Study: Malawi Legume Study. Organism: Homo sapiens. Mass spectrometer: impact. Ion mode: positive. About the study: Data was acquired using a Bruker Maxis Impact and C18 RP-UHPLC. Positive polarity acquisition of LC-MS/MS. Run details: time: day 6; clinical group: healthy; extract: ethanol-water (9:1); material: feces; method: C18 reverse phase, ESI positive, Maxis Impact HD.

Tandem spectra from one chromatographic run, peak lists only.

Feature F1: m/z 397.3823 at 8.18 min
83.087 8
85.028 6
95.089 14
107.087 6
109.088 6
121.100 8
133.100 9
135.115 8
136.122 15
147.115 8
149.135 18
155.989 8
161.132 9
169.028 7
174.985 6
199.066 7
219.216 6
220.999 6
236.995 6
259.228 7
287.294 9
299.166 8
323.327 6
327.290 8
335.193 6
337.370 7
395.230 8
397.382 100

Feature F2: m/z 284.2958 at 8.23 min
79.055 4
90.976 5
97.098 5
111.080 3
115.965 4
119.907 3
135.116 4
142.164 3
149.120 4
153.125 4
155.177 5
177.149 5
181.163 5
185.156 4
196.216 7
219.068 5
220.869 3
228.114 4
230.871 4
235.191 5
235.895 4
243.856 4
251.908 4
261.890 4
265.255 12
267.268 7
284.293 100

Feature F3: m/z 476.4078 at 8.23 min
118.132 13
140.065 4
161.947 5
190.903 7
196.012 3
209.053 6
239.235 4
249.071 7
250.070 4
251.050 4
296.844 4
305.135 9
346.795 4
361.186 4
362.199 6
364.881 3
418.256 3
418.289 4
420.246 4
435.248 3
474.317 5
474.394 3
476.405 100

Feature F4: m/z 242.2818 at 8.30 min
85.103 5
86.103 5
133.973 5
151.111 7
161.088 6
163.108 5
184.892 5
242.282 100

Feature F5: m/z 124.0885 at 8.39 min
83.061 4
84.056 1
116.971 3
124.088 100

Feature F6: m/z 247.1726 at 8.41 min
109.954 11
124.087 100
125.088 7
165.112 20
188.081 9
189.064 8
190.041 7
206.112 12
207.079 12

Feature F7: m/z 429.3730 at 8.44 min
85.104 5
86.099 5
90.979 12
131.000 5
139.076 5
155.090 7
158.967 10
163.103 5
166.065 6
175.121 6
179.015 5
200.815 5
203.019 5
212.149 5
226.950 12
253.191 6
255.077 7
257.161 7
260.794 8
357.189 9
367.743 5
401.265 6
412.363 6
414.236 5
427.308 20
427.364 20
427.403 8
429.371 100

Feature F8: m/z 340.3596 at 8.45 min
97.067 4
130.067 6
163.075 6
189.137 5
192.898 4
195.107 3
209.196 5
213.048 4
219.208 5
247.059 4
270.323 5
296.135 3
337.031 4
338.070 4
338.105 23
338.337 6
340.359 100

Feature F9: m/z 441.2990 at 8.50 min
111.109 6
124.092 8
133.085 6
139.074 7
149.027 4
167.107 5
177.077 6
189.004 6
193.948 5
215.106 5
229.061 8
239.208 7
256.010 7
339.267 6
369.197 8
373.209 8
386.363 6
393.208 6
393.758 5
399.217 5
422.408 11
425.397 4
438.493 12
438.534 6
439.238 5
439.370 10
439.491 7
441.295 100

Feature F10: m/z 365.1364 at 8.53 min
149.010 9
152.010 5
153.045 5
166.089 7
179.069 7
182.893 7
184.889 5
197.101 5
226.951 5
252.875 6
264.272 6
278.136 5
363.245 5
363.277 9
365.137 100

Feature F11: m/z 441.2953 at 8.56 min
90.977 10
98.107 7
107.945 7
123.042 9
146.062 5
151.988 7
155.009 6
194.091 8
206.016 6
210.090 7
229.961 6
240.109 6
315.131 8
321.309 11
335.149 7
348.976 7
359.188 9
360.950 7
372.134 9
397.958 6
421.262 7
423.374 6
433.687 8
438.498 9
439.127 6
439.784 10
441.295 100

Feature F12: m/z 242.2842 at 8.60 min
85.100 9
111.118 10
202.082 9
242.283 100

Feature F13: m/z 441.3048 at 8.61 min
83.089 49
179.016 64
184.982 28
186.896 36
189.010 69
197.074 30
251.117 31
255.231 34
264.921 28
315.145 38
329.219 36
334.170 43
337.162 44
339.170 26
344.149 54
422.765 39
424.456 36
438.510 100
439.424 36

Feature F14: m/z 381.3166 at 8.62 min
81.073 9
82.074 8
85.100 8
97.065 12
109.100 15
110.067 9
121.100 17
122.072 8
123.126 13
125.131 9
135.121 10
171.130 7
177.127 20
185.128 11
187.086 8
191.143 9
203.175 9
205.200 9
211.145 8
248.256 9
252.873 14
271.208 19
297.223 24
323.281 9
338.336 14
345.163 10
363.309 8
381.314 100

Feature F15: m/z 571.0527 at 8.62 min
160.035 8
184.124 6
210.039 5
257.058 6
268.819 5
284.273 8
285.301 6
287.235 9
295.221 6
311.290 6
341.974 7
432.274 5
441.279 8
444.289 6
508.808 6
535.658 8
566.600 10
566.881 5
567.597 6
568.564 18
568.820 10
569.465 9
571.051 100

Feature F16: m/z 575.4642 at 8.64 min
184.891 22
190.897 9
219.114 6
236.240 6
237.057 6
248.978 7
258.919 8
262.131 11
279.238 10
287.165 6
298.760 6
337.095 6
362.939 9
389.182 10
398.936 6
428.764 11
446.772 6
446.822 8
482.761 6
504.442 9
558.513 6
571.429 8
572.025 24
573.362 21
573.442 18
573.499 17
573.558 6
575.469 100

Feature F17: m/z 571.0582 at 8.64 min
82.036 11
101.070 9
117.092 5
166.124 8
184.888 6
192.102 10
193.105 6
200.955 9
245.227 7
275.032 7
275.228 5
277.206 6
311.307 8
340.252 9
343.230 7
380.258 12
434.791 8
474.388 6
505.433 8
506.282 8
536.209 7
547.085 7
549.215 8
550.009 5
550.390 5
568.297 9
569.349 6
571.057 100

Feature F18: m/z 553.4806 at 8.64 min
81.030 4
109.101 4
111.121 6
125.115 5
185.145 6
186.124 4
190.898 7
193.159 4
207.178 4
253.226 4
255.230 5
256.230 6
263.243 5
264.247 4
284.283 4
285.134 4
286.810 5
298.347 7
404.736 4
438.779 5
482.972 5
505.337 7
509.767 5
518.480 4
532.500 5
550.444 5
550.628 100
551.629 47

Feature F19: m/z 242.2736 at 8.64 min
90.979 79
94.077 74
125.073 90
174.940 100
205.189 45
216.117 79
223.174 66

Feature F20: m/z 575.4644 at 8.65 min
80.949 9
135.117 10
149.132 9
175.041 10
187.112 14
200.950 7
217.107 6
229.015 6
245.229 6
261.215 8
268.818 8
270.016 9
279.235 19
280.175 7
311.180 7
321.192 6
321.239 15
409.307 8
411.357 6
435.199 8
443.306 7
450.711 7
565.569 6
572.069 7
573.381 18
573.422 14
573.493 25
575.465 100

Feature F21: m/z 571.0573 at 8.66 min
117.087 6
145.102 5
203.052 7
216.922 6
233.099 6
279.086 6
285.106 7
306.954 7
312.300 8
320.703 6
321.235 11
327.337 8
337.165 6
357.275 7
358.879 6
436.388 6
439.368 6
440.177 5
446.203 8
504.436 10
537.101 11
548.056 8
563.863 8
568.478 7
568.552 7
568.765 6
569.369 8
571.058 100

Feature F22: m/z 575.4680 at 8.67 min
157.085 9
173.094 6
179.070 10
184.071 9
243.182 7
252.272 7
265.258 8
294.205 6
295.222 9
305.255 14
321.201 12
321.236 6
392.909 9
462.392 6
484.302 8
504.435 18
504.485 11
523.435 7
530.223 16
559.444 9
559.488 8
560.549 8
561.505 7
571.080 11
573.441 14
573.494 39
573.652 9
575.468 100

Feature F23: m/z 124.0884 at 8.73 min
83.060 2
84.046 1
97.076 1
102.958 1
110.034 1
115.959 1
116.972 1
124.087 100

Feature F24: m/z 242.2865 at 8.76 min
74.937 4
85.100 5
98.097 10
102.944 5
107.967 4
162.111 5
184.885 5
185.099 4
228.900 5
238.878 6
238.948 4
242.283 100

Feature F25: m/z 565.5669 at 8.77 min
91.054 5
142.879 7
158.964 7
226.952 14
281.277 4
281.296 6
282.280 91
283.282 37
284.815 5
299.305 24
300.310 7
302.831 4
309.332 6
310.308 100
311.312 40
313.864 4
327.277 5
327.338 27
352.805 10
409.148 4
409.258 4
472.731 12
487.332 4
516.323 4
545.473 5
554.377 5
563.380 19
565.564 97

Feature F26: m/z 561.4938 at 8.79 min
90.983 7
109.065 6
177.087 7
179.141 7
199.072 7
226.967 7
246.234 7
263.237 8
281.251 12
281.299 14
282.281 68
283.286 21
299.220 7
299.293 11
299.326 6
309.324 13
310.310 100
311.322 9
327.338 20
379.332 6
513.365 8
517.715 7
558.433 6
559.137 8
559.323 10
559.365 13
559.408 7
559.528 21

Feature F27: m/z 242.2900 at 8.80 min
85.104 90
99.113 71
133.959 68
148.095 100
180.183 81
184.888 68

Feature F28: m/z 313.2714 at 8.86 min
79.055 88
149.059 100
166.165 70
172.981 58
183.147 97
184.895 64
190.878 55
247.103 70
266.121 73
294.316 67
295.055 58
297.145 88
311.221 82

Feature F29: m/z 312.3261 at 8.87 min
125.135 6
126.978 4
149.053 11
184.889 4
202.899 5
248.251 6
252.098 5
252.873 4
257.243 5
270.272 10
278.195 5
283.263 5
290.077 5
308.908 4
310.151 8
310.277 5
310.307 10
312.325 100

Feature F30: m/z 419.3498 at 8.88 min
82.949 7
130.064 6
135.119 5
137.106 7
141.053 10
149.011 5
153.056 100
154.059 16
155.001 6
163.023 5
180.994 6
208.916 6
216.914 7
216.959 8
226.950 6
303.112 5
346.346 7
370.828 7
381.006 6
385.314 7
387.754 8
388.714 6
402.288 5
416.978 9
417.282 6
417.305 8
417.419 5
419.348 75

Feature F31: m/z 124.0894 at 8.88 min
83.059 2
124.087 100

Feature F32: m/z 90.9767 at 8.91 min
88.008 100

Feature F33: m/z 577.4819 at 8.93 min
153.125 2
159.117 1
163.051 1
171.143 2
185.190 1
191.181 2
196.116 1
207.173 2
218.089 1
230.938 1
263.235 2
281.248 4
295.222 6
299.241 2
309.327 2
314.926 2
323.254 10
323.290 1
325.265 1
394.801 1
404.254 2
488.814 2
566.443 1
574.457 3
575.354 3
575.397 4
575.464 18
577.480 100

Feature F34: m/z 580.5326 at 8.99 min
87.046 12
117.095 14
123.120 9
155.146 9
184.890 10
192.920 12
243.928 12
264.258 14
265.259 15
281.274 9
282.277 25
283.281 12
300.290 12
318.298 16
444.111 10
510.289 10
561.469 11
561.970 13
562.523 26
563.518 14
564.552 9
564.951 10
566.496 23
577.387 11
578.466 19
578.508 12
578.664 26
580.528 100

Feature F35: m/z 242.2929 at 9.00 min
85.101 100
179.982 33
186.077 47

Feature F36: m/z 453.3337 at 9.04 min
99.118 6
107.966 6
124.121 6
166.119 4
187.036 100
188.039 6
205.053 14
209.081 8
228.060 7
269.874 5
270.314 4
282.135 4
284.812 4
285.220 4
310.971 4
329.105 4
368.935 6
386.326 6
393.222 5
411.282 5
434.400 5
437.200 5
437.412 9
451.194 6
451.238 4
451.270 6
451.335 6
453.333 79

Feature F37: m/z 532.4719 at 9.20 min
90.977 22
121.096 4
149.130 4
158.962 18
159.971 3
165.128 4
205.965 5
216.922 6
221.083 4
226.952 32
237.970 4
254.249 5
298.340 5
304.141 5
309.125 4
401.224 5
405.181 4
424.946 4
445.000 4
450.234 6
476.233 4
484.256 4
486.338 4
488.507 5
525.790 4
530.301 4
530.391 9
532.468 100

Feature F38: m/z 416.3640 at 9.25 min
80.949 68
82.102 8
87.977 5
90.981 6
115.964 8
121.106 9
123.086 11
139.147 6
150.069 20
151.075 38
152.079 19
153.068 6
163.072 5
191.109 15
205.123 22
209.917 7
226.940 6
239.130 7
244.840 5
284.818 5
302.850 6
346.793 6
347.161 6
366.403 7
373.310 6
374.254 5
378.995 7
416.362 100

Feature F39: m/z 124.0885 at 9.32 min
83.061 3
84.046 1
107.059 3
115.960 1
124.087 100

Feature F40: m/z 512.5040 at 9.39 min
152.076 3
158.978 4
175.954 5
194.205 4
224.238 3
228.233 16
239.126 3
246.241 4
252.882 3
256.265 10
266.287 17
283.262 3
284.184 3
284.296 32
285.299 3
302.303 14
343.220 4
352.140 3
367.849 4
400.723 3
475.334 3
476.492 5
477.484 4
494.492 79
495.499 37
496.496 6
510.423 7
512.501 100

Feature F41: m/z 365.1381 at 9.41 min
90.980 5
137.058 3
158.948 5
158.966 4
159.974 3
217.156 3
226.953 19
250.109 3
267.071 3
299.137 4
305.163 3
309.125 3
319.132 3
348.280 5
349.259 3
361.941 3
363.157 3
363.213 4
365.136 100

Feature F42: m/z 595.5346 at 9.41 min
85.101 9
121.096 7
177.165 12
180.061 8
197.077 9
226.954 14
233.167 13
247.242 8
255.047 9
258.887 12
266.103 9
311.306 11
313.271 100
314.282 9
322.978 8
327.227 8
339.285 33
340.293 13
340.343 12
411.892 7
450.156 7
509.280 10
577.523 45
578.523 18
592.427 8
592.476 14
593.368 10
595.530 11

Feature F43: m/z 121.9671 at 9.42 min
80.948 10
120.085 5
121.967 100

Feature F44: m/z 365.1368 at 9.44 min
90.977 9
143.107 6
158.964 7
226.948 11
233.162 4
249.159 5
257.068 6
298.055 7
310.275 6
325.105 4
363.117 4
363.309 6
365.134 100

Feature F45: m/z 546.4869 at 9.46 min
83.089 6
95.086 7
175.072 5
262.254 11
263.251 5
263.959 4
275.093 4
281.270 8
282.286 5
298.349 10
319.206 4
364.236 8
468.012 5
473.400 5
497.000 7
516.335 5
526.492 4
529.461 4
531.503 4
543.463 5
543.558 6
544.497 11
546.483 100

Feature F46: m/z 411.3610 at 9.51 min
83.088 100
109.064 22
109.100 36
123.118 26
139.129 39
139.147 33
163.131 19
175.112 66
186.132 26
189.171 25
196.113 20
273.182 19
285.251 27
323.166 20
345.251 21
366.113 33
392.122 19
408.001 41
409.267 28
409.339 24
409.392 20

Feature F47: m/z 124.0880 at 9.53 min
83.062 1
99.949 1
108.056 1
124.087 100

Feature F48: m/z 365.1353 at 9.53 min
90.976 6
123.079 4
133.104 4
145.084 3
151.098 4
158.971 10
165.126 4
175.142 4
177.107 4
185.007 3
187.147 2
213.038 2
226.951 6
305.169 4
305.323 3
307.158 2
321.152 3
323.974 3
363.175 5
365.134 100

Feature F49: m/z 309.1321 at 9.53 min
169.041 5
172.969 5
190.903 5
193.083 4
240.966 4
253.140 6
266.969 5
270.280 6
307.155 15
309.129 100

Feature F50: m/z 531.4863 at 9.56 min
82.943 3
90.973 3
113.059 3
127.078 2
158.968 4
186.087 2
189.051 2
226.949 7
254.056 4
281.291 2
294.249 2
322.138 2
383.221 4
397.103 3
462.987 3
472.327 2
474.892 4
492.994 2
499.466 2
517.461 2
523.266 2
529.337 2
529.563 2
531.488 100

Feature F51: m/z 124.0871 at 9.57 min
122.855 1
123.093 12
123.965 6
124.028 1
124.088 100
